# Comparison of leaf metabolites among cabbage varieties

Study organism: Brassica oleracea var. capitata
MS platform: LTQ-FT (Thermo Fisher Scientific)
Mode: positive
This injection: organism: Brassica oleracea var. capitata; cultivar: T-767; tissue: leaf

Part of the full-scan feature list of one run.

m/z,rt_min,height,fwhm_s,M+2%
198.185,21.63,1.0e4,39,-
469.347,21.63,9.8e3,18,-
470.356,21.70,2.1e4,36,-
540.604,21.70,1.6e4,17,-
359.752,21.70,1.3e4,17,-
143.118,21.70,1.1e4,37,-
381.035,21.73,2.8e4,29,-
249.206,21.73,1.7e4,24,-
195.087,21.73,1.3e4,26,-
269.814,21.73,1.2e4,63,-
142.097,21.73,1.1e4,22,-
610.227,21.77,4.6e3,20,-
224.185,21.82,1.9e4,28,-
1139.650,21.85,1.5e4,94,-
142.097,21.85,1.1e4,22,-
727.363,21.88,6.8e3,11,-
324.206,21.92,6.2e3,15,-
579.268,21.92,5.6e3,11,-
199.029,21.99,1.2e4,20,-
294.263,21.99,1.0e4,26,-
493.117,21.99,7.7e3,17,-
726.359,22.04,1.9e4,24,-
381.026,22.04,4.3e3,33,-
1146.752,22.07,2.7e4,34,-
612.288,22.07,7.6e3,20,-
610.273,22.10,2.0e4,73,-
377.046,22.10,6.3e3,17,-
269.810,22.14,1.1e4,39,-
1102.621,22.17,1.1e4,44,-
378.017,22.20,7.4e3,13,-
164.020,22.26,2.8e4,9,-
1123.720,22.26,6.7e3,15,-
164.018,22.26,5.9e3,9,-
382.029,22.29,2.1e4,77,-
812.417,22.29,1.8e4,49,-
539.621,22.29,1.5e4,45,-
199.029,22.29,1.5e4,15,-
359.752,22.29,1.4e4,13,-
143.118,22.29,1.3e4,19,-
142.097,22.32,7.5e3,15,-
1101.733,22.32,7.2e3,10,-
224.185,22.35,2.2e4,22,-
195.087,22.35,1.3e4,66,-
697.233,22.45,3.5e4,9,-
224.185,22.50,1.8e4,11,-
142.097,22.50,1.4e4,13,-
294.264,22.50,1.3e4,27,-
223.581,22.50,6.3e3,17,-
252.217,22.50,6.0e3,15,-
470.356,22.53,2.2e4,55,-
308.000,22.53,1.3e4,62,-
540.594,22.53,7.3e3,104,-
235.173,22.53,5.0e3,32,-
249.206,22.57,1.9e4,36,-
310.066,22.60,3.2e4,10,-
381.035,22.60,2.5e4,39,-
198.185,22.60,1.1e4,16,-
609.235,22.60,8.5e3,79,-
143.117,22.63,7.9e3,19,-
551.852,22.66,1.5e4,124,-
223.587,22.66,1.2e4,14,-
267.236,22.66,9.7e3,40,-
495.113,22.69,1.2e4,18,-
810.953,22.69,7.5e3,22,-
496.141,22.74,1.7e4,8,-
1121.729,22.74,1.2e4,14,-
611.276,22.77,8.2e3,21,-
834.407,22.80,9.8e3,38,-
811.440,22.80,7.9e3,21,-
781.329,22.83,1.7e4,12,-
811.904,22.83,1.4e4,38,-
236.186,22.83,9.1e3,12,-
249.206,22.86,1.9e4,22,-
143.118,22.86,1.2e4,16,-
811.877,22.86,9.7e3,17,-
411.138,22.89,2.5e4,6,-
394.111,22.89,2.3e4,8,-
236.180,22.89,1.4e4,25,-
500.177,22.94,2.2e4,8,-
351.155,22.94,1.5e4,10,-
914.318,22.94,1.1e4,12,-
306.100,22.97,3.1e4,12,-
628.188,22.97,1.6e4,8,-
540.604,23.00,1.0e4,17,-
320.112,23.03,2.7e4,14,-
1123.718,23.03,9.8e3,19,-
1123.600,23.03,9.7e3,18,-
379.043,23.03,7.4e3,24,-
249.206,23.06,2.1e4,13,-
380.037,23.06,1.2e4,23,-
294.264,23.09,1.7e4,28,-
355.150,23.09,1.5e4,14,-
494.102,23.12,6.1e3,9,-
1147.755,23.17,1.6e4,39,-
1102.623,23.17,8.1e3,15,-
540.939,23.17,7.6e3,18,-
381.035,23.21,2.8e4,18,-
224.185,23.21,1.6e4,16,-
382.029,23.27,2.3e4,87,-
249.206,23.27,1.8e4,7,-
